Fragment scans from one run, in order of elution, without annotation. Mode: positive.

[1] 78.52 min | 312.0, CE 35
203.9 94
205.8 48
209.9 40
245.9 358
247.0 48
248.0 210
249.0 42
269.9 276
283.9 999
294.0 150
311.9 927

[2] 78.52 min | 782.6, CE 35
229.0 232
278.8 291
282.0 211
321.3 238
339.4 205
378.0 231
379.8 808
385.2 298
387.2 218
424.3 328
453.0 217
487.4 472
489.4 205
500.0 618
504.3 266
520.2 211
522.4 595
597.1 716
613.4 372
639.4 390
649.4 304
659.1 254
663.9 810
681.7 279
697.1 279
705.1 264
715.1 218
722.6 596
726.3 232
738.6 261
747.4 251
749.9 408
751.0 787
755.3 267
764.4 999
782.4 639

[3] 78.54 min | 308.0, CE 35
201.9 120
208.0 41
243.9 478
244.9 92
265.8 360
279.9 852
290.2 52
307.9 999

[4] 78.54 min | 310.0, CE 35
201.9 40
203.9 76
243.9 155
245.8 364
247.1 35
267.8 402
281.9 876
292.0 40
309.9 999

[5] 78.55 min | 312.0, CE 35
203.9 76
206.0 53
246.0 330
247.0 44
247.9 198
269.8 362
283.9 929
294.0 129
295.1 60
311.9 999

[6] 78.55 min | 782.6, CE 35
284.0 248
338.8 259
412.4 141
413.0 105
458.0 168
493.5 113
500.5 355
502.5 176
504.3 294
514.7 143
517.3 226
518.1 310
520.1 131
524.2 155
525.9 237
573.3 121
574.9 119
576.3 344
597.4 260
599.4 355
610.2 97
619.4 207
633.8 204
635.7 271
675.7 110
680.6 195
698.1 303
699.3 161
708.2 999
721.8 146
738.4 92
740.7 149
763.9 238
765.4 231
773.5 380
782.9 259

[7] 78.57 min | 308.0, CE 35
201.9 143
209.0 40
243.9 515
245.0 71
265.8 403
279.9 957
290.1 55
307.9 999

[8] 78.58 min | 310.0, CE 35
201.9 51
203.8 84
243.9 172
245.9 356
267.8 366
281.9 870
309.9 999

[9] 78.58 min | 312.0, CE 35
203.8 136
205.9 81
210.8 49
245.9 267
247.0 46
248.0 214
269.8 461
283.9 989
294.1 137
295.0 53
312.0 999

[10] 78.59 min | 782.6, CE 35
218.8 141
268.0 168
286.8 277
335.1 280
358.4 500
399.6 210
404.8 208
420.9 158
431.3 139
442.1 151
449.3 159
467.1 254
468.4 208
502.0 244
504.3 617
520.0 379
526.3 196
558.8 360
584.0 261
597.5 543
599.6 211
618.0 177
647.5 138
698.0 158
702.4 146
706.3 169
708.5 999
721.4 296
736.3 423
738.7 538
745.6 372
746.6 472
747.3 251
764.4 362
765.4 160
774.0 334

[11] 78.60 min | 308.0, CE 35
201.9 138
208.0 37
209.0 42
244.0 500
245.1 68
265.9 387
279.9 898
290.1 61
307.9 999

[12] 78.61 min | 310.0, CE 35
201.8 41
203.9 90
244.0 177
245.2 45
246.0 318
247.1 38
267.8 412
281.9 913
310.0 999

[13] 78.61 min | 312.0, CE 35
203.9 70
205.9 42
245.9 340
247.2 57
247.9 139
269.8 427
284.0 997
294.0 134
295.0 51
311.9 999

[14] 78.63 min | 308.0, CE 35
201.9 136
243.9 492
245.0 61
265.8 339
279.9 858
290.1 52
307.9 999

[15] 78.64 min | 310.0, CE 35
201.9 49
204.0 96
244.0 150
245.9 338
246.9 41
267.8 374
281.9 894
309.9 999

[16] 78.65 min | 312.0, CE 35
203.9 79
205.9 58
245.9 373
247.0 47
248.0 174
269.8 414
283.9 956
284.8 44
294.0 143
295.0 48
311.9 999

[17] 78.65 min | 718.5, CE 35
577.4 999

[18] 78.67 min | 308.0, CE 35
201.9 138
209.0 53
244.0 488
245.0 76
265.8 420
279.9 914
290.1 70
307.9 999

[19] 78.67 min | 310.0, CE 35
201.9 42
203.9 73
243.9 163
245.9 349
247.1 36
267.8 374
281.9 843
292.0 37
309.9 999

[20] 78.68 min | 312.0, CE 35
203.9 84
205.9 45
208.1 37
245.9 236
246.9 62
248.0 181
269.9 404
283.8 858
294.0 214
295.0 61
311.9 999

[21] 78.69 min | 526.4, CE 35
327.1 999
509.0 568

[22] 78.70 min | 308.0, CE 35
201.9 135
208.1 36
244.0 495
244.9 83
265.9 392
279.9 848
290.1 67
307.9 999

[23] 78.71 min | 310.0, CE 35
203.9 88
243.9 168
245.9 349
246.9 49
267.9 357
281.9 953
309.9 999

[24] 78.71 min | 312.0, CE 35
176.8 42
203.8 137
209.2 46
211.0 44
245.9 351
246.9 59
248.0 124
269.8 411
283.9 903
293.9 179
294.9 64
311.9 999

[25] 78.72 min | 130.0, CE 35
83.8 253
109.9 23
111.9 13
121.4 14
129.9 999

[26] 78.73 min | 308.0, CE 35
201.8 144
209.0 44
244.0 492
245.0 68
265.8 368
279.9 866
290.0 76
307.9 999

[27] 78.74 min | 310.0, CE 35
201.9 44
203.8 85
243.9 187
245.9 365
267.8 434
281.9 900
292.2 41
309.8 999

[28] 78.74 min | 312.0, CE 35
113.9 34
203.9 84
205.9 57
245.9 340
247.0 43
248.0 156
266.0 37
269.9 381
283.9 805
294.0 145
295.0 58
312.0 999

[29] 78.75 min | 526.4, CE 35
327.1 999
509.1 556

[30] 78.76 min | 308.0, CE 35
201.8 119
208.0 46
208.9 45
243.9 508
245.0 83
265.8 390
279.9 880
290.1 70
308.0 999

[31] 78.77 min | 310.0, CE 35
201.8 42
203.9 83
243.9 159
245.0 35
246.0 301
267.8 364
281.9 823
292.2 37
309.9 999

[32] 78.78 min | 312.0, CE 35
203.9 115
205.8 61
211.1 44
246.0 320
247.0 75
248.0 132
269.8 343
283.9 999
293.9 102
311.9 910

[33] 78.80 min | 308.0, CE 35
201.9 137
207.9 40
209.0 45
243.9 459
245.1 70
265.8 421
279.9 911
290.2 60
307.9 999

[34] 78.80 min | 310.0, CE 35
203.8 84
243.9 152
246.0 310
267.8 398
281.9 873
292.0 40
309.9 999

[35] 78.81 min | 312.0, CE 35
203.8 82
205.9 51
210.1 53
245.9 367
247.0 41
248.0 170
269.8 411
283.8 999
294.1 151
295.1 41
311.9 969

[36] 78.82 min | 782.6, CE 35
279.0 305
308.5 270
345.1 263
377.8 643
442.1 161
480.9 252
496.4 269
500.5 447
502.7 328
504.4 917
520.3 508
522.5 164
526.3 231
597.6 920
601.9 265
607.0 556
610.4 190
618.7 999
622.3 207
628.6 164
644.2 594
648.3 538
653.0 336
671.4 184
701.9 153
707.8 217
710.7 253
713.3 263
729.3 328
733.0 217
735.7 293
746.1 322
750.8 440
764.4 212
774.2 251
782.6 182

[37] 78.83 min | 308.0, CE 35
202.0 174
209.0 40
243.9 491
245.0 68
265.8 380
279.9 902
290.0 57
307.9 999

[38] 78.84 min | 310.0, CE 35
201.9 45
203.9 127
243.9 167
245.3 49
246.0 297
247.0 42
267.9 410
281.9 919
292.0 43
309.9 999

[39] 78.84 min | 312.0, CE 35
203.9 66
205.8 55
245.9 359
247.1 55
248.0 155
269.9 344
283.9 999
294.0 133
312.0 884

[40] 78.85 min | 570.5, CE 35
371.2 999
541.2 89
541.9 72
553.1 376

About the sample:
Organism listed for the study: Solanum lycopersicum
Acquired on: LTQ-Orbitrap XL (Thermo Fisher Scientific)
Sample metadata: isolate: KTP001; tissue: fruit; organism: Solanum lycopersicum; dev stage: stage 4 fruit
Data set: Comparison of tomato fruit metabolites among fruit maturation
